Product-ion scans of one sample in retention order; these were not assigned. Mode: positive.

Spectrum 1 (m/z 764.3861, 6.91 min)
184.0731 : 100 / 185.0760 : 41 / 186.0773 : 35 / 187.0812 : 7 / 579.5330 : 11 / 760.5826 : 3 / 761.1414 : 3 / 761.5914 : 4 / 762.5885 : 15

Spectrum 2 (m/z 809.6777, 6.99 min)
184.0735 : 100 / 786.5958 : 2 / 791.6387 : 2 / 798.5975 : 38

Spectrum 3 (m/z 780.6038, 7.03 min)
184.0723 : 41 / 604.5361 : 13 / 745.6069 : 37 / 748.5795 : 100

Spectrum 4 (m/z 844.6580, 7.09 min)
184.0728 : 28 / 770.6014 : 12 / 786.5971 : 92 / 787.5991 : 4 / 820.6172 : 100 / 836.6119 : 4 / 837.6192 : 3

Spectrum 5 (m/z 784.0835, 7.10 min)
184.0728 : 54 / 603.5313 : 100 / 744.5564 : 65

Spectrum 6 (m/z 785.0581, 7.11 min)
124.9990 : 2 / 184.0727 : 100 / 185.0758 : 5 / 603.5308 : 21 / 744.5475 : 19 / 760.5822 : 4 / 761.5823 : 3 / 782.5640 : 5

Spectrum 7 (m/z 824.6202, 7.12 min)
184.0726 : 26 / 765.4781 : 2 / 785.5845 : 100 / 786.5950 : 45 / 824.6106 : 72

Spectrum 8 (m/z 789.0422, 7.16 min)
124.9998 : 3 / 184.0738 : 100 / 185.0766 : 24 / 186.0778 : 9 / 264.2693 : 11 / 534.5229 : 5 / 786.0807 : 3

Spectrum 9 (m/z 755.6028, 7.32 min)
264.2678 : 12 / 272.2086 : 2 / 279.1131 : 3 / 280.1142 : 4 / 281.1195 : 5 / 311.2562 : 7 / 313.2726 : 10 / 335.2584 : 5 / 336.1773 : 3 / 337.1814 : 3 / 337.2735 : 7 / 361.2708 : 2 / 362.2757 : 5 / 363.2788 : 5 / 364.2813 : 2 / 370.3532 : 2 / 393.2933 : 3 / 394.2968 : 3 / 504.5103 : 2 / 516.5099 : 4 / 534.5219 : 39 / 552.5303 : 4 / 573.4835 : 55 / 591.4954 : 7 / 608.3192 : 100 / 608.5220 : 14 / 613.5432 : 2 / 614.5528 : 10

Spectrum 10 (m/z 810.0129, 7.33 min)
184.0728 : 100 / 264.2681 : 2 / 313.2732 : 2 / 362.2745 : 4 / 363.2789 : 4 / 364.2803 : 2 / 393.2927 : 2 / 534.5198 : 12 / 573.4852 : 15 / 591.4946 : 2 / 608.3204 : 31 / 608.5191 : 6 / 614.5555 : 8 / 626.5163 : 2 / 750.5101 : 2 / 755.5652 : 37

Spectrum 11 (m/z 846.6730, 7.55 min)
184.0729 : 14 / 788.6139 : 100

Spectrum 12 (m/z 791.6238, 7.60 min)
184.0729 : 15 / 185.0758 : 4 / 186.0771 : 2 / 788.6122 : 14 / 789.0866 : 1 / 791.6222 : 100

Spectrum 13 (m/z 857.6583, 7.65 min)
184.0722 : 9 / 650.5786 : 11 / 774.5712 : 20 / 799.6629 : 6 / 822.6307 : 43 / 833.6459 : 100

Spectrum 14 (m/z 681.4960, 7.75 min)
287.2354 : 2 / 313.2717 : 2 / 339.2884 : 14 / 361.2724 : 3 / 440.2035 : 2 / 495.2643 : 5 / 496.2663 : 13 / 551.3242 : 4 / 552.3281 : 17 / 563.5035 : 3 / 607.3909 : 3 / 608.3900 : 28 / 625.5142 : 11 / 641.5084 : 92 / 643.5270 : 7 / 660.5526 : 14 / 664.4531 : 100

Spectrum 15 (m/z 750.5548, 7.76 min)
88.1133 : 2 / 339.2894 : 5 / 439.1995 : 2 / 440.2066 : 4 / 495.2649 : 7 / 496.2661 : 15 / 551.3254 : 5 / 552.3297 : 19 / 607.3929 : 3 / 608.3911 : 28 / 625.5172 : 5 / 641.5096 : 39 / 643.5295 : 3 / 660.5527 : 7 / 664.4523 : 100 / 681.4802 : 9 / 750.5555 : 22

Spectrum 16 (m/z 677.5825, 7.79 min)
59.0631 : 77 / 123.1171 : 2 / 133.1070 : 2 / 135.1145 : 5 / 147.1166 : 5 / 149.1314 : 7 / 159.1157 : 3 / 161.1362 : 8 / 175.1475 : 2 / 201.1634 : 2 / 215.1783 : 3 / 233.2266 : 2 / 243.2122 : 6 / 247.2512 : 5 / 259.2374 : 2 / 291.1990 : 3 / 309.2141 : 3 / 369.3510 : 43 / 369.3772 : 2 / 370.3663 : 2 / 378.2739 : 2 / 383.3311 : 9 / 579.5336 : 13 / 617.1792 : 9 / 659.5266 : 5 / 660.4857 : 2 / 677.5776 : 100

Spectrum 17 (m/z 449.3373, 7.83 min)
59.0629 : 46 / 149.0229 : 100 / 167.0341 : 23 / 191.0676 : 10 / 209.0795 : 16 / 279.1561 : 15 / 391.2854 : 28 / 436.3403 : 6 / 449.3438 : 7

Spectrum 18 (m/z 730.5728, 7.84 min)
123.1170 : 2 / 149.0221 : 15 / 167.0328 : 6 / 184.0730 : 5 / 191.0709 : 5 / 209.0798 : 7 / 265.2518 : 2 / 279.1555 : 4 / 307.3009 : 3 / 339.2888 : 76 / 367.3193 : 3 / 369.3465 : 4 / 387.2893 : 2 / 391.2809 : 25 / 392.2909 : 23 / 436.3316 : 4 / 436.3500 : 4 / 449.3346 : 6 / 449.3716 : 2 / 462.2851 : 3 / 589.5494 : 12 / 651.5125 : 2 / 651.5398 : 7 / 669.5366 : 5 / 686.4286 : 6 / 686.4636 : 7 / 686.5682 : 20 / 730.5643 : 100

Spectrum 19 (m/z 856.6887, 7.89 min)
184.0724 : 15 / 766.5477 : 2 / 798.6320 : 6 / 799.6614 : 35 / 825.6582 : 100 / 836.6608 : 2

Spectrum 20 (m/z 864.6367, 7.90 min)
184.0727 : 22 / 798.6299 : 17 / 799.6620 : 28 / 825.6555 : 100 / 856.6343 : 35 / 864.6412 : 52

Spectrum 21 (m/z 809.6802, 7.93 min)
184.0730 : 3 / 383.3296 : 7 / 626.5811 : 52 / 750.5725 : 100 / 807.0554 : 3

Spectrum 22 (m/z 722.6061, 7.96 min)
135.1158 : 4 / 147.1167 : 5 / 161.1324 : 4 / 243.2077 : 3 / 247.2409 : 2 / 265.2547 : 2 / 271.2368 : 2 / 289.2507 : 2 / 301.2173 : 3 / 313.2719 : 54 / 319.2278 : 2 / 337.2781 : 3 / 339.2894 : 66 / 363.2901 : 11 / 365.3064 : 3 / 367.3440 : 2 / 369.3498 : 100 / 577.5172 : 94 / 595.5183 : 5 / 612.5513 : 26 / 627.5311 : 31 / 644.5972 : 3 / 645.5406 : 14 / 662.5700 : 24 / 669.5577 : 15 / 687.5669 : 10 / 722.6026 : 23

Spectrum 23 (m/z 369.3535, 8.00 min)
57.0729 : 1 / 119.0803 : 11 / 119.0936 : 3 / 121.0995 : 8 / 123.1151 : 7 / 131.0863 : 3 / 133.1001 : 23 / 135.1148 : 18 / 147.1153 : 16 / 151.1451 : 5 / 161.1295 : 25 / 164.9830 : 4 / 165.1670 : 5 / 175.1434 : 16 / 189.1581 : 1 / 205.1943 : 7 / 217.1951 : 1 / 257.2182 : 2 / 369.3492 : 100

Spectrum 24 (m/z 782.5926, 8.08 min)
184.0727 : 27 / 363.2880 : 4 / 551.5010 : 2 / 641.5822 : 2 / 723.4896 : 3 / 774.6353 : 100

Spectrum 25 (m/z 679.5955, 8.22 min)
59.0623 : 10 / 149.0231 : 45 / 167.0328 : 11 / 191.0693 : 8 / 209.0807 : 11 / 264.2665 : 12 / 279.1586 : 11 / 282.2823 : 2 / 337.2719 : 4 / 339.2880 : 18 / 365.3049 : 14 / 367.3197 : 11 / 369.3512 : 2 / 391.2820 : 42 / 552.3275 : 4 / 608.3875 : 2 / 616.5969 : 5 / 628.5956 : 4 / 629.5435 : 100 / 646.6092 : 24 / 646.6440 : 3 / 647.5564 : 17 / 664.4542 : 7 / 664.5838 : 35 / 664.6370 : 4 / 679.5952 : 9

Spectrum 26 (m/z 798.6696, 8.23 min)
149.0226 : 10 / 167.0338 : 4 / 184.0727 : 63 / 209.0787 : 5 / 252.2686 : 4 / 264.2678 : 41 / 279.1586 : 6 / 282.2774 : 4 / 339.2891 : 9 / 365.3037 : 9 / 367.3171 : 8 / 391.2825 : 39 / 574.4885 : 4 / 600.5998 : 15 / 602.6158 : 4 / 616.5964 : 4 / 618.6155 : 54 / 628.6019 : 7 / 629.5460 : 67 / 636.6230 : 5 / 646.6125 : 17 / 647.5548 : 10 / 664.4575 : 4 / 664.5845 : 29 / 679.5768 : 20 / 679.6462 : 6 / 780.6646 : 100 / 787.6717 : 5

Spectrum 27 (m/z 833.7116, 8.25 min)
184.0733 : 33 / 185.0764 : 4 / 802.6829 : 100 / 833.7014 : 19

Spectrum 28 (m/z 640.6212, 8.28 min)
243.2125 : 7 / 254.2368 : 6 / 282.2799 : 17 / 324.3332 : 7 / 339.2850 : 20 / 340.2970 : 13 / 340.3126 : 7 / 341.3007 : 22 / 342.3105 : 10 / 369.3481 : 78 / 553.3865 : 6 / 553.4395 : 8 / 553.4578 : 43 / 576.4915 : 6 / 576.5319 : 48 / 576.5569 : 28 / 584.5046 : 10 / 589.4544 : 27 / 589.4918 : 6 / 589.5162 : 16 / 589.5308 : 22 / 604.5250 : 16 / 605.5366 : 100 / 622.6116 : 60 / 625.4578 : 10 / 625.4974 : 6 / 625.5302 : 7 / 640.6135 : 90

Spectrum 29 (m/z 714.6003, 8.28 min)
135.1191 : 6 / 147.1155 : 7 / 161.1325 : 6 / 175.1461 : 8 / 215.1774 : 4 / 243.2093 : 4 / 259.2371 : 4 / 264.2677 : 7 / 282.2849 : 5 / 287.2736 : 5 / 300.2872 : 4 / 339.2867 : 7 / 340.2883 : 5 / 341.2977 : 12 / 369.3512 : 100 / 553.4583 : 25 / 576.4152 : 4 / 576.5307 : 19 / 584.5024 : 10 / 589.4513 : 10 / 589.5289 : 17 / 604.5875 : 4 / 605.5377 : 83 / 622.6097 : 34 / 625.5229 : 11 / 640.5734 : 16 / 640.6193 : 76 / 714.5985 : 24

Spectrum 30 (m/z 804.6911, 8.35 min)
149.0595 : 8 / 163.1115 : 3 / 167.0694 : 3 / 184.0725 : 25 / 185.0760 : 8 / 186.0773 : 4 / 205.1219 : 2 / 219.1722 : 2 / 413.2665 : 3 / 414.2671 : 3 / 419.3498 : 37 / 475.4118 : 45 / 478.3862 : 3 / 505.3816 : 1 / 531.4049 : 1 / 531.4738 : 5 / 535.4677 : 1 / 548.5002 : 30 / 621.4779 : 1 / 745.4706 : 1 / 769.6318 : 1 / 787.6426 : 1 / 804.6895 : 100

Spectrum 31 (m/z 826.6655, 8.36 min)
184.0729 : 23 / 185.0763 : 3 / 186.0777 : 1 / 413.2662 : 1 / 414.2674 : 1 / 419.3510 : 5 / 475.4119 : 8 / 548.5015 : 5 / 767.6005 : 2 / 803.6802 : 1 / 804.5478 : 6 / 804.6888 : 52 / 809.6246 : 1 / 826.6646 : 100

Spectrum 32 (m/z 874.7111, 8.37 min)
184.0726 : 15 / 293.2104 : 3 / 547.4689 : 6 / 577.4454 : 6 / 603.4598 : 3 / 629.4744 : 10 / 767.5959 : 3 / 804.5470 : 3 / 804.6899 : 16 / 815.5819 : 4 / 816.6381 : 3 / 826.6641 : 100 / 839.6724 : 2 / 857.6772 : 3

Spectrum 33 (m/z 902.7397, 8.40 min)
184.0726 : 21 / 275.2000 : 2 / 467.3711 : 2 / 529.3848 : 3 / 531.4029 : 3 / 549.4849 : 5 / 550.5072 : 2 / 550.6257 : 100 / 573.4857 : 13 / 574.4892 : 3 / 575.5012 : 15 / 585.4465 : 4 / 587.4655 : 9 / 589.4818 : 4 / 605.4723 : 3 / 611.4648 : 16 / 613.4767 : 8 / 629.4728 : 3 / 631.4819 : 4 / 737.6129 : 42 / 743.5791 : 3 / 745.5941 : 4 / 767.6166 : 3 / 785.6174 : 3 / 801.6763 : 3 / 849.6891 : 13 / 867.7011 : 34 / 885.7099 : 6

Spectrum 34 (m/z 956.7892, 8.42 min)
902.7188 : 12 / 903.7364 : 3 / 921.7264 : 3 / 933.7100 : 100 / 956.7805 : 31

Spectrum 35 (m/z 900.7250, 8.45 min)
184.0731 : 14 / 293.2108 : 5 / 543.4051 : 4 / 545.4171 : 3 / 549.4845 : 3 / 573.4860 : 14 / 575.5026 : 5 / 579.5314 : 5 / 601.4431 : 2 / 601.5148 : 4 / 603.4590 : 11 / 605.4780 : 8 / 627.4593 : 10 / 629.4756 : 13 / 644.6403 : 2 / 758.5684 : 38 / 784.5728 : 2 / 799.6770 : 2 / 813.6846 : 2 / 824.6866 : 4 / 825.6610 : 6 / 834.5997 : 18 / 834.6749 : 67 / 841.5972 : 3 / 842.6617 : 83 / 865.6921 : 6 / 883.6956 : 6 / 900.7241 : 100

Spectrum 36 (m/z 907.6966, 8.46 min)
184.0735 : 1 / 293.2115 : 2 / 547.4682 : 1 / 549.4885 : 1 / 573.4859 : 5 / 575.5018 : 2 / 601.4449 : 1 / 603.4609 : 4 / 605.4767 : 3 / 627.4617 : 5 / 629.4741 : 5 / 758.5679 : 5 / 825.6681 : 2 / 834.5956 : 3 / 834.6750 : 12 / 841.5948 : 1 / 842.6636 : 15 / 865.6896 : 3 / 872.6965 : 4 / 883.6928 : 3 / 900.7189 : 41 / 907.6963 : 100

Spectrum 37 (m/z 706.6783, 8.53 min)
59.0624 : 6 / 245.2272 : 3 / 263.2371 : 5 / 339.2867 : 7 / 341.3075 : 10 / 369.3498 : 8 / 370.3596 : 3 / 381.3093 : 2 / 383.3134 : 42 / 391.2856 : 3 / 407.3131 : 64 / 409.3244 : 4 / 409.3401 : 2 / 413.2640 : 6 / 547.4627 : 5 / 551.3199 : 3 / 575.5002 : 53 / 604.6018 : 12 / 605.5466 : 70 / 607.3948 : 4 / 640.5823 : 16 / 644.5909 : 65 / 663.4467 : 12 / 670.5432 : 3 / 670.6047 : 60 / 680.5775 : 100 / 680.6597 : 27 / 706.6745 : 16

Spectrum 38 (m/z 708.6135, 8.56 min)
184.0729 : 4 / 335.2191 : 11 / 369.3510 : 25 / 663.5710 : 8 / 703.5618 : 100 / 708.6102 : 6

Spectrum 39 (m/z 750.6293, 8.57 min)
301.2163 : 2 / 319.2261 : 3 / 359.2180 : 4 / 369.3504 : 33 / 370.3510 : 3 / 663.5620 : 4 / 687.5641 : 3 / 703.5615 : 54 / 708.6152 : 5 / 722.6121 : 15 / 727.5611 : 28 / 727.6430 : 20 / 739.6312 : 100 / 750.6298 : 11

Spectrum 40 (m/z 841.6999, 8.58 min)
184.0729 : 4 / 654.6116 : 21 / 778.6040 : 33 / 815.6943 : 17 / 837.6785 : 100 / 841.7117 : 11

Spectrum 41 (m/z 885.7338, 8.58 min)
184.0730 : 6 / 654.6124 : 19 / 778.6058 : 31 / 815.6953 : 19 / 837.6798 : 100 / 841.7080 : 23 / 850.6934 : 16

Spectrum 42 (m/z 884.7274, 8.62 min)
259.2047 : 3 / 264.2668 : 4 / 278.2829 : 3 / 369.3504 : 41 / 370.3526 : 2 / 547.4717 : 6 / 569.4534 : 4 / 571.4698 : 5 / 573.4855 : 8 / 575.5036 : 2 / 588.6035 : 5 / 593.4523 : 4 / 595.4697 : 7 / 600.6056 : 2 / 606.6161 : 14 / 618.6154 : 24 / 630.6152 : 16 / 636.6284 : 8 / 696.5891 : 11 / 849.6936 : 100 / 884.7173 : 94

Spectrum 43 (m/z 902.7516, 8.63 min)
184.0728 : 13 / 293.2103 : 8 / 369.3488 : 8 / 547.4672 : 6 / 549.4843 : 6 / 569.4517 : 4 / 571.4681 : 4 / 573.4822 : 6 / 575.4993 : 24 / 577.5188 : 3 / 593.4509 : 5 / 595.4683 : 6 / 603.4579 : 10 / 605.4725 : 16 / 606.6121 : 4 / 611.4672 : 5 / 618.6155 : 9 / 629.4742 : 21 / 630.6133 : 5 / 631.4911 : 13 / 636.6240 : 3 / 696.5883 : 4 / 815.6943 : 10 / 831.6797 : 3 / 849.6918 : 100 / 867.7010 : 10 / 884.7156 : 85 / 885.7113 : 9

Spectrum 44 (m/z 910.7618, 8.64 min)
575.4996 : 5 / 595.4686 : 11 / 597.4847 : 6 / 599.5001 : 5 / 605.4742 : 3 / 629.4734 : 4 / 849.6929 : 7 / 857.6960 : 2 / 867.7016 : 2 / 875.7092 : 100 / 884.7156 : 7 / 902.7247 : 33

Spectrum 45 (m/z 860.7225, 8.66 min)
184.0726 : 36 / 369.3505 : 20 / 547.4688 : 3 / 579.5292 : 2 / 597.4840 : 3 / 663.5731 : 2 / 698.6032 : 12 / 801.6818 : 100 / 825.6918 : 25 / 860.7227 : 16

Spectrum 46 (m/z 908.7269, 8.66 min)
184.0732 : 11 / 261.2220 : 2 / 369.3505 : 13 / 545.4529 : 4 / 547.4696 : 8 / 571.4678 : 7 / 573.4849 : 9 / 579.5333 : 3 / 597.4822 : 8 / 698.6081 : 10 / 801.6797 : 100 / 825.6926 : 55 / 860.6190 : 3 / 860.6631 : 3 / 860.7213 : 18 / 873.6987 : 14

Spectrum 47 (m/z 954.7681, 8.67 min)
184.0721 : 2 / 369.3499 : 4 / 547.4695 : 6 / 571.4688 : 5 / 573.4849 : 8 / 575.5024 : 5 / 577.5156 : 3 / 595.4648 : 2 / 597.4815 : 5 / 599.4991 : 3 / 601.5129 : 7 / 603.5298 : 2 / 619.4704 : 2 / 625.5106 : 2 / 637.4774 : 3 / 639.4941 : 4 / 663.4951 : 3 / 698.6021 : 6 / 801.6786 : 60 / 825.6894 : 32 / 860.7273 : 11 / 873.6921 : 16 / 901.7220 : 7 / 908.7002 : 79 / 919.7334 : 12 / 954.7702 : 100

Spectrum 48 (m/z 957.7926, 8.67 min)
573.4832 : 3 / 575.4997 : 5 / 577.5154 : 4 / 597.4871 : 2 / 599.4974 : 2 / 601.5134 : 8 / 603.5346 : 3 / 637.4782 : 4 / 639.4919 : 4 / 663.4897 : 4 / 801.6810 : 22 / 825.6924 : 13 / 860.7192 : 5 / 873.6893 : 6 / 901.7278 : 8 / 904.7414 : 4 / 908.6993 : 32 / 919.7324 : 11 / 922.7493 : 4 / 954.7675 : 100 / 957.7861 : 32

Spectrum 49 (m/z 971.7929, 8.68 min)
59.0627 : 4 / 575.5012 : 3 / 577.5118 : 2 / 601.5183 : 4 / 603.5347 : 2 / 604.5382 : 3 / 639.4918 : 3 / 801.6800 : 11 / 825.6921 : 8 / 860.7306 : 2 / 873.7020 : 3 / 901.7213 : 3 / 904.7413 : 5 / 908.6998 : 15 / 919.7322 : 7 / 922.7487 : 4 / 954.7700 : 54 / 957.7103 : 90 / 957.7856 : 35 / 971.7945 : 100

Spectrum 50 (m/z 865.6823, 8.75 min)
184.0726 : 22 / 335.2209 : 6 / 359.2165 : 5 / 370.3588 : 2 / 650.6391 : 2 / 658.6056 : 23 / 668.6519 : 3 / 701.5472 : 21 / 703.5588 : 100 / 727.5583 : 51 / 727.6349 : 27 / 841.6383 : 5 / 841.7116 : 56 / 865.6843 : 83

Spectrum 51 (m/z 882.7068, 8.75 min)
184.0730 : 15 / 703.5579 : 5 / 727.5596 : 4 / 841.7067 : 4 / 865.6835 : 15 / 878.6959 : 100 / 882.7002 : 8

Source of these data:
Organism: Homo sapiens
Material: plasma
Title: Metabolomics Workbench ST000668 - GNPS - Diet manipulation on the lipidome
